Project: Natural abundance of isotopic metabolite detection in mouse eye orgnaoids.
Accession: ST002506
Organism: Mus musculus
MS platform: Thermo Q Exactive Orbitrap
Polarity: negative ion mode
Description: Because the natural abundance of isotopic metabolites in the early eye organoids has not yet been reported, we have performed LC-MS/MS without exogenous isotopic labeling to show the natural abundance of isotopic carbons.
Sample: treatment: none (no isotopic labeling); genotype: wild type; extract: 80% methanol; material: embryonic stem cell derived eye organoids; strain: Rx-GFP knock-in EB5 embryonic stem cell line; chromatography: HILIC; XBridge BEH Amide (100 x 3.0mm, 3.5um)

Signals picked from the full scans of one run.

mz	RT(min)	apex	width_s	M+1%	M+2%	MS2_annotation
260.8730	11.31	1.9e6	11	-	-
528.9568	11.31	1.3e6	19	13	-
216.9188	11.31	1.2e6	16	-	-
380.9254	11.31	1.1e6	19	-	-
424.8798	11.31	8.8e5	11	-	-
610.9637	11.31	8.7e5	19	18	-
88.0409	11.42	7.3e6	8	7	2
60.0171	11.42	2.1e6	6	-	-
89.0249	11.44	1.2e8	23	3	-
88.0409	11.52	6.6e6	5	-	-
89.0220	11.52	8.4e5	28	-	-
141.0111	11.55	1.8e6	55	-	-
141.0621	11.58	8.8e5	10	-	-
88.0409	11.60	7.4e6	18	-	-
60.0170	11.63	2.3e6	11	-	-
60.0170	11.66	2.2e6	5	-	-
141.0242	11.69	1.5e6	70	-	-
140.9711	11.74	9.3e5	15	-	-
60.0172	11.77	1.9e6	6	-	-
212.0903	11.79	1.3e6	186	-	-
130.0607	11.82	1.5e6	301	-	-
731.0160	11.85	1.1e6	124	21	-
141.0628	11.85	8.3e5	8	-	-
89.0249	11.90	1.0e8	11	-	-
105.0381	11.93	7.4e6	110	-	-
88.0409	11.93	7.1e6	24	-	-
112.0516	11.93	6.8e6	661	4	1	C4H6N3O-
127.0013	11.93	1.8e6	189	-	-
91.0510	11.93	1.8e6	204	-	-
166.0816	11.93	1.3e6	753	-	-
61.0179	11.93	1.3e6	268	-	-
141.0612	11.93	1.1e6	15	-	-
198.0747	11.93	8.3e5	191	-	-
170.0434	11.96	8.1e5	188	-	-
89.0249	12.17	8.9e7	18	0	-
92.0350	12.17	1.1e7	16	-	-
60.0171	12.17	2.1e6	8	-	-
90.0283	12.20	3.0e6	27	-	-
141.0615	12.20	9.9e5	8	-	-
89.0249	12.36	7.8e7	21	-	-
88.0409	12.36	6.0e6	11	-	-
141.0615	12.39	9.9e5	18	-	-
140.9708	12.39	7.9e5	11	-	-
141.0629	12.63	9.5e5	10	-	-
88.0409	12.66	6.0e6	34	-	-
141.0111	12.66	2.2e6	73	-	-
140.9721	12.66	1.1e6	27	-	-
60.0171	12.76	2.1e6	13	-	-
141.0610	12.79	8.7e5	11	-	-
89.0249	12.82	7.6e7	13	3	-
92.0351	12.84	9.7e6	18	-	-
105.0381	12.84	4.7e6	24	-	-
141.0215	12.87	2.0e6	100	-	-
141.0112	12.87	2.0e6	29	-	-
141.0621	12.95	1.0e6	11	-	-
181.0095	13.06	1.8e6	113	-	-
307.0279	13.09	8.4e5	152	-	-
141.0624	13.11	1.1e6	11	-	-
89.0249	13.14	6.6e7	11	-	-
92.0351	13.14	8.7e6	44	-	-
105.0381	13.14	5.3e6	8	-	-
263.0123	13.14	2.2e6	132	-	-
345.0158	13.17	2.8e6	129	-	-
141.0112	13.25	2.2e6	35	-	-
88.0409	13.27	5.9e6	34	-	-
105.0381	13.33	4.0e6	8	-	-
60.0170	13.33	2.0e6	10	-	-
140.9715	13.33	1.1e6	35	-	-
89.0249	13.36	6.8e7	32	3	-
574.9945	13.44	2.1e6	98	-	-
509.0214	13.44	1.4e6	107	-	-
305.0680	13.44	9.9e5	15	26	-
716.0458	13.44	8.5e5	90	-	-
141.0169	13.52	3.2e8	192	-	-
305.0230	13.52	4.8e7	152	-	-
223.0199	13.52	4.2e7	186	6	-
99.0073	13.52	1.7e6	35	-	-
388.0297	13.54	3.6e6	128	27	3
656.9988	13.54	2.4e6	82	16	-
143.0210	13.54	1.9e6	191	-	-
821.0077	13.57	1.1e6	81	-	-
141.0609	13.57	9.4e5	40	-	-
387.0263	13.62	3.3e7	128	-	-
469.0292	13.62	2.0e7	105	14	-
551.0312	13.62	1.4e7	95	14	-
142.0202	13.62	1.3e7	192	-	-
633.0380	13.62	7.2e6	94	19	6
715.0424	13.62	4.3e6	90	-	-
306.0264	13.62	4.0e6	145	-	-
427.0189	13.62	2.1e6	110	-	-
739.0032	13.62	1.9e6	81	-	-
797.0468	13.62	1.5e6	94	-	-
492.9902	13.62	1.4e6	110	-	-
410.9876	13.62	1.2e6	110	-	-
60.0170	13.65	2.1e6	16	-	-
141.0120	13.76	1.6e6	24	-	-
141.0627	13.79	9.9e5	10	-	-
89.0249	13.81	5.6e7	6	-	-
140.9725	13.81	9.0e5	10	-	-
92.0350	13.84	7.9e6	11	-	-
